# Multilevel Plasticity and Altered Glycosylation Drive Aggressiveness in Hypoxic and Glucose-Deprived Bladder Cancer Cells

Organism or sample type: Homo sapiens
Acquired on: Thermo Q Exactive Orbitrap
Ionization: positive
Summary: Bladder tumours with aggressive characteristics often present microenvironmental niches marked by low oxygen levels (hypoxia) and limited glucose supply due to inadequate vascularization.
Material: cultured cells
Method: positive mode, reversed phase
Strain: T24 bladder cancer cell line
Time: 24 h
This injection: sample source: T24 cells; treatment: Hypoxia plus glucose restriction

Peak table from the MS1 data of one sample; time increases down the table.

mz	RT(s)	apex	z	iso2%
113.9565	2	2.8e5	-	-
141.9643	2	1.6e5	-	-
141.9681	5	1.4e5	-	-
114.0976	5	8.5e4	-	-
229.0395	6	6.0e4	-	-
136.0385	7	8.3e4	-	-
171.1020	7	7.4e4	-	-
136.0316	9	3.1e5	-	-
139.0194	9	8.2e4	-	-
102.5360	9	6.6e4	-	-
172.1120	9	6.6e4	-	-
141.9525	10	9.2e4	-	-
100.0843	10	6.5e4	-	-
102.0223	11	6.1e4	-	-
132.9028	11	6.1e4	-	-
209.1537	11	5.3e4	-	-
84.0120	11	5.2e4	-	-
257.0709	13	6.4e4	-	-
175.9880	13	5.7e4	-	-
100.9322	13	5.5e4	-	-
130.9625	14	6.2e4	-	-
99.0142	15	2.8e5	-	-
119.0496	16	7.7e4	-	-
115.5389	16	7.0e4	-	-
124.0758	16	6.4e4	-	-
196.0687	16	5.6e4	-	-
141.9528	18	8.9e4	-	-
130.0434	18	8.5e4	-	-
195.9489	18	6.3e4	-	-
247.9038	19	7.0e4	-	-
246.8621	19	6.9e4	-	-
99.0142	20	3.0e5	-	-
90.0090	20	1.7e5	-	-
113.9712	20	1.5e5	-	-
141.9645	22	1.6e5	-	-
99.5129	22	8.6e4	-	-
83.0610	22	5.9e4	-	-
157.0111	23	7.4e4	-	-
149.1172	23	5.2e4	-	-
92.5229	24	8.0e4	-	-
164.1151	24	6.9e4	-	-
247.2056	24	6.4e4	-	-
205.1589	24	5.3e4	-	-
171.1020	26	6.3e4	-	-
163.0946	26	5.6e4	-	-
113.9325	27	1.4e5	-	-
160.9726	27	7.9e4	-	-
130.9774	28	1.4e5	-	-
109.0228	28	8.0e4	-	-
99.0141	29	2.9e5	-	-
121.0078	29	7.7e4	-	-
122.0281	29	5.6e4	-	-
167.9820	29	5.5e4	-	-
139.9823	31	7.3e4	-	-
193.9301	31	5.7e4	-	-
143.9627	31	5.7e4	-	-
141.9826	31	5.3e4	-	-
141.9534	32	7.8e4	-	-
512.4758	32	7.0e4	-	-
106.9431	32	6.3e4	-	-
90.0090	33	1.7e5	-	-
132.0808	33	7.1e4	-	-
100.0843	33	6.5e4	-	-
132.9028	33	5.8e4	-	-
96.9612	33	5.7e4	-	-
528.4988	33	5.5e4	-	-
221.1901	33	5.3e4	-	-
88.5098	34	1.9e5	-	-
133.9268	34	7.2e4	-	-
109.0764	34	6.1e4	-	-
138.0912	34	5.0e4	-	-
99.0143	36	3.0e5	-	-
136.0383	36	1.0e5	-	-
97.1018	37	6.8e4	-	-
159.9620	37	6.3e4	-	-
165.1275	37	6.3e4	-	-
163.9767	37	6.3e4	-	-
135.1017	37	5.9e4	-	-
179.1431	37	5.8e4	-	-
84.0120	38	1.4e5	-	-
216.9506	38	1.1e5	-	-
162.0550	38	6.6e4	-	-
224.0760	38	6.5e4	-	-
190.9794	40	3.1e5	-	-
89.1080	40	2.4e5	-	-
83.0395	40	2.0e5	-	-
105.9634	40	1.8e5	-	-
142.0350	40	1.7e5	-	-
192.9764	40	1.7e5	-	-
95.0445	40	1.7e5	-	-
124.0246	40	1.6e5	-	-
102.0224	40	1.6e5	-	-
167.9634	40	1.6e5	-	-
194.9752	40	1.4e5	-	-
201.0609	40	1.3e5	-	-
121.9582	40	1.3e5	-	-
101.0257	40	1.2e5	-	-
74.5313	40	9.6e4	-	-
223.9885	40	9.3e4	-	-
165.0510	40	8.6e4	-	-
136.0836	40	5.7e4	-	-
215.9935	41	2.2e5	-	-
72.0816	41	1.6e5	-	-
112.1125	41	1.0e5	-	-
170.0925	41	9.0e4	-	-
133.0973	42	2.6e5	-	-
189.1347	42	2.1e5	-	-
129.1388	42	1.9e5	-	-
171.0991	44	2.8e5	-	-
168.9665	44	2.5e5	-	-
169.0947	44	1.4e5	-	-
533.4538	44	9.2e4	-	-
519.4384	44	5.7e4	-	-
139.0730	45	3.3e5	-	-
129.0525	45	3.2e5	-	-
191.1042	45	3.0e5	-	-
372.8821	45	2.7e5	-	-
125.0211	45	2.3e5	-	-
111.0533	45	2.2e5	-	-
236.9069	45	1.8e5	-	-
183.0629	45	1.7e5	-	-
237.1460	45	1.7e5	-	-
191.0767	45	1.6e5	-	-
209.1149	45	1.5e5	-	-
140.9715	45	1.4e5	-	-
143.0681	45	1.2e5	-	-
197.0786	45	1.2e5	-	-
309.2034	45	1.1e5	-	-
245.0784	45	8.5e4	-	-
413.2661	45	7.5e4	-	-
207.0992	45	7.4e4	-	-
225.1097	45	7.0e4	-	-
233.0211	46	2.9e5	-	-
265.1116	46	1.7e5	-	-
164.1048	46	1.2e5	-	-
150.1125	48	3.2e5	-	-
164.0083	48	2.9e5	-	-
296.0659	48	2.8e5	-	-
185.9903	48	1.6e5	-	-
152.0318	49	3.1e5	-	-
82.9456	49	2.4e5	-	-
196.8780	49	2.0e5	-	-
98.9193	49	1.8e5	-	-
106.0502	49	1.4e5	-	-
399.1443	49	7.7e4	-	-
133.0739	50	3.3e5	-	-
258.1100	50	3.0e5	-	-
311.9829	50	2.9e5	-	-
136.0480	50	2.7e5	-	-
120.0658	50	2.5e5	-	-
85.0848	50	2.4e5	-	-
156.0267	50	2.3e5	-	-
126.0221	50	2.1e5	-	-
186.0163	50	2.1e5	-	-
201.9275	50	1.8e5	-	-
290.0010	50	1.7e5	-	-
210.9327	50	1.5e5	-	-
174.8960	50	1.4e5	-	-
88.0399	50	1.4e5	-	-
113.0002	50	1.3e5	-	-
181.1587	50	7.0e4	-	-
131.1180	51	2.6e5	-	-
262.9067	51	2.0e5	-	-
278.8807	51	1.4e5	-	-
91.0548	51	1.0e5	-	-
124.9378	51	8.2e4	-	-
321.9385	51	7.8e4	-	-
140.0107	51	7.5e4	-	-
155.1430	51	6.6e4	-	-
203.1391	53	3.3e5	-	-
364.0650	53	3.3e5	-	-
148.0425	53	2.2e5	-	-
184.0581	53	1.3e5	-	-
144.1019	53	1.3e5	-	-
119.0495	53	1.2e5	-	-
74.0689	53	8.1e4	-	-
247.2056	53	6.8e4	-	-
136.1121	54	3.1e5	-	-
153.1275	54	2.5e5	-	-
178.1226	54	1.9e5	-	-
136.0160	54	1.9e5	-	-
121.0287	54	1.8e5	-	-
136.0124	54	1.5e5	-	-
177.1638	54	1.2e5	-	-
210.1488	54	1.0e5	-	-
139.0750	54	8.9e4	-	-
130.0436	54	7.4e4	-	-
127.0214	54	6.8e4	-	-
130.1592	55	1.5e5	-	-
83.0610	55	8.9e4	-	-
105.0339	55	5.5e4	-	-
229.9067	57	3.0e5	-	-
156.9841	57	2.6e5	-	-
135.9801	57	2.0e5	-	-
163.9559	57	1.9e5	-	-
117.9549	57	1.7e5	-	-
203.0067	57	1.5e5	-	-
195.1228	57	1.4e5	-	-
275.9345	57	1.3e5	-	-
99.0130	57	1.3e5	-	-
